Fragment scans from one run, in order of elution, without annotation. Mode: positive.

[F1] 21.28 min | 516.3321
**Major** 85.0960; 102.0930; 119.1131; 404.1170; 460.3880; 499.3750
**Minor** 56.9401; 83.0240; 104.1240; 135.0320; 201.8911; 202.9500; 327.1541; 355.2250; 397.2180; 403.1811; 415.1781; 442.1400; 443.3080; 456.2260; 457.3241; 498.5640

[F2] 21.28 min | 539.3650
**Major** 427.2740; 483.3260; 539.3621

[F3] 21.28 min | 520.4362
**Major** 102.0451; 104.0991; 184.0060; 502.3560
**Minor** 86.0720; 158.9820; 258.1010

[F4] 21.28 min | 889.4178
**Major** 81.0040; 83.0180; 95.0531; 102.1390; 184.1740; 213.1021; 273.2030; 293.1510; 309.9630; 310.3621; 311.2870; 316.3741; 401.7270; 542.3550; 623.1990; 689.0370; 691.6860; 710.9031; 750.0010; 783.6420; 804.2640; 872.2411

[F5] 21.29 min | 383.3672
**Major** 57.0120; 66.9730; 69.0370; 71.0740; 81.0491; 83.0640; 85.0691; 95.0620; 97.0800; 109.1500; 111.1090; 123.1140; 135.0890; 147.0620; 149.1071; 161.1210; 215.1020; 327.1520; 365.2650
**Minor** 213.0870; 243.1380; 267.2770

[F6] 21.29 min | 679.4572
**Major** 119.0551; 120.1120; 133.0500; 184.2291; 221.0630; 551.2811; 569.3130; 607.2570
**Minor** 133.9900; 162.9820; 224.9131; 239.0070; 289.3170; 299.1620; 441.3970; 513.1671; 540.3190; 621.6381; 625.5021; 663.2880; 663.6140; 664.3090

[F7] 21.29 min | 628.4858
**Major** 71.0520; 82.9611; 89.0350; 101.8670; 109.1301; 133.0160; 221.0631; 223.1700; 225.0930; 227.0360; 228.0600; 238.9440; 240.9810; 297.0821; 300.7840; 340.1490; 355.1241; 371.0970; 453.1670; 471.1710; 527.4810; 600.4030

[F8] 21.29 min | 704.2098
**Major** 184.0250; 223.0421; 285.0031; 299.1300; 355.0980; 359.0290; 371.0930; 428.9880
**Minor** 72.9670; 90.9480; 95.1040; 148.9630; 185.0701; 225.1070; 268.9051; 297.0860; 341.0231; 356.9630; 445.0670

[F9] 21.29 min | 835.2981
**Major** 80.9900; 86.0541; 109.0250; 124.9830; 167.0880; 184.1350; 186.0071; 263.2260; 280.9320; 285.0420; 299.0200; 300.1270; 337.1180; 355.1241; 356.1180; 356.8711; 358.1580; 360.1651; 369.0161; 431.0601; 592.3331; 817.4080

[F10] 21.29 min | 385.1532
**Major** 56.9200; 73.0421; 91.0670; 99.0860; 148.9580; 167.0150; 169.0130; 221.0300; 223.0560; 225.0381; 226.0651; 226.9680; 229.0610; 239.0340; 241.1030; 246.1140; 275.0930; 296.9980; 300.9621; 331.1100; 358.7870; 369.2950

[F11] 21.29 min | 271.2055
**Major** 55.0160; 56.9300; 69.0340; 71.0840; 81.0881; 88.0240; 99.0000; 109.1190; 130.0351; 142.1611; 147.1340; 155.0470; 163.0461; 169.0530; 171.1730; 173.1320; 197.1600; 200.9780; 211.1570; 215.1971; 229.1090; 253.1461

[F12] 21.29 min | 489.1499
**Major** 104.9990; 123.0701; 321.1160; 328.2320; 377.1830; 411.1891; 418.9190; 433.2101; 471.2231
**Minor** 56.9401; 68.8990; 91.0541; 109.0070; 119.1170; 141.0490; 149.0090; 310.1211; 327.3801; 400.8911; 415.0981; 419.3690; 457.2280

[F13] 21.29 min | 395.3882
**Major** 57.0070; 69.0930; 71.0380; 81.0471; 82.9940; 85.0740; 95.0660; 97.1000; 107.0820; 111.1041; 121.0500; 123.0460; 125.0520; 139.1091; 149.1421; 173.0770; 227.1580; 283.1071; 311.2161; 339.1750; 362.1400; 377.3240

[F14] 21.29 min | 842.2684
**Major** 124.8750; 184.0940; 291.2730; 616.0050; 656.0301; 656.4601; 842.2780
**Minor** 86.0881; 138.0981; 286.3480; 328.3770; 569.8130; 571.1421; 585.0961; 616.5860; 626.1771; 659.4910; 740.1160; 754.0100; 754.3351; 770.1280; 784.3201

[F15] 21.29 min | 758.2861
**Major** 184.0421; 299.0060; 355.0901; 359.0221; 415.0640; 475.9530; 520.0090
**Minor** 68.9900; 71.0411; 83.0820; 86.0810; 97.0600; 149.0100; 166.9420; 221.0871; 225.0280; 239.1051; 281.0710; 294.2231; 381.3531; 429.0640; 503.1550

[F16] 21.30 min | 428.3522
**Major** 57.0271; 71.0941; 121.1271; 139.1351; 140.0851; 185.1290; 186.0961; 187.0251; 203.0690; 204.1220; 271.1501; 327.2451; 383.3320
**Minor** 72.0760; 81.0120; 97.0000; 111.1331; 122.1110; 149.0771; 243.1140; 299.1760; 355.2180

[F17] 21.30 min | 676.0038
**Major** 230.2230; 355.8470; 383.4250; 383.8401; 398.7380; 425.8151; 440.8101; 467.8200; 482.8491; 483.7881; 509.9160; 524.7260; 525.0400; 551.9920; 584.0161
**Minor** 184.1660; 338.2881; 356.3640; 371.7610; 440.0471; 466.7711; 508.7831

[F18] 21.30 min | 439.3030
**Major** 56.9761; 327.0570; 379.3110; 383.1761
**Minor** 68.9420; 81.0570; 83.0520; 95.0091; 97.1251; 102.1021; 121.0331; 123.1190; 421.3160

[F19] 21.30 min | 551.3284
**Major** 220.9910; 223.1230; 225.0350; 227.0851; 239.0790; 240.1351; 240.9800; 297.0230; 371.1320; 383.1870; 384.1260; 439.2720; 440.2440; 496.3881
**Minor** 149.0331; 166.9700; 222.1580; 226.0190; 299.1500; 301.1260; 354.9951; 495.2950

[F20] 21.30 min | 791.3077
**Major** 184.0200; 268.2900; 310.1641; 311.3441; 609.4700; 668.5690
**Minor** 70.0981; 81.1091; 83.0410; 86.0440; 97.0970; 107.1200; 108.0131; 141.9560; 185.1040; 293.0960; 360.4081; 475.9500; 677.1860; 698.3790; 734.7291; 776.4480

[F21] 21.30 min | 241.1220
**Major** 56.9450; 184.9841

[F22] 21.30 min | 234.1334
**Major** 89.0921; 101.1320; 111.1020; 129.0921; 155.0800; 173.1111; 217.0341
**Minor** 54.9210; 58.9420; 71.0310; 96.9620; 104.9671; 109.1061; 136.1821; 147.0610; 177.9530; 179.1101; 188.0641; 198.9041; 216.0481; 218.0380; 218.9140

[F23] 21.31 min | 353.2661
**Major** 56.9461; 185.0401; 241.1200; 297.2110
**Minor** 95.0191; 97.0920; 99.0470

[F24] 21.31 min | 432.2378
**Major** 57.0230; 69.0260; 70.9840; 81.0741; 83.0311; 85.0080; 99.0011; 111.0470; 119.0790; 120.0790; 135.1331; 141.1661; 149.0090; 151.0410; 167.0990; 377.1041
**Minor** 95.0500; 97.0190; 123.1460; 129.0141; 136.0410; 321.1460

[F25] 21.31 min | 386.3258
**Major** 67.0151; 72.9970; 91.0171; 99.0030; 113.0630; 148.9890; 219.0750; 221.1000; 222.1850; 224.9621; 226.0390; 239.1950; 240.0960; 244.9820; 300.0050; 386.3240
**Minor** 71.0750; 100.0140; 109.0280; 162.9940; 166.9960; 262.9650

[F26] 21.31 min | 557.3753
**Major** 99.1021; 100.1081; 202.9421; 485.2250
**Minor** 58.9660; 123.0900; 147.0821; 152.8940; 165.1401; 221.1880; 283.2341; 299.3670; 362.2421; 383.2440; 397.1930; 404.2640; 435.4231; 444.1160; 502.3770; 523.4650; 541.2230

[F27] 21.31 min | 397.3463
**Major** 56.9660; 67.0110; 69.0231; 71.0851; 81.0340; 83.0630; 85.0151; 95.0400; 97.0820; 109.1250; 111.1271; 119.1280; 123.1360; 133.1080; 137.0630; 243.1750; 281.2190; 341.3621
**Minor** 55.0420; 125.1401; 155.0710; 285.2610

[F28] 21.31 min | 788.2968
**Major** 95.0490; 109.1060; 183.1151; 267.2570; 292.2291; 310.2761
**Minor** 71.0070; 81.0790; 83.1080; 97.1200; 123.1261; 184.0500; 266.2411

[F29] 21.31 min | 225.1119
**Major** 54.9610; 78.9570; 81.0971; 104.9650
**Minor** 56.9571; 69.0720; 95.0800; 99.0861; 109.0660; 137.0990; 146.9471; 165.1060; 197.1331; 208.9471

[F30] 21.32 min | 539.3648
**Major** 123.1010; 340.3061; 428.2711; 483.4170; 484.3670
**Minor** 283.2581; 300.2560; 366.3630

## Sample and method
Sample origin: Homo sapiens
Mass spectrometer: Orbitrap Eclipse
Study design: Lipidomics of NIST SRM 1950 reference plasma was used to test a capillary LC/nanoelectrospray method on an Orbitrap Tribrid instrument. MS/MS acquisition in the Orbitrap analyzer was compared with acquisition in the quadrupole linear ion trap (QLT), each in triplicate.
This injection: material: plasma (NIST SRM 1950 reference material); method: MS/MS in quadrupole linear ion trap
Project: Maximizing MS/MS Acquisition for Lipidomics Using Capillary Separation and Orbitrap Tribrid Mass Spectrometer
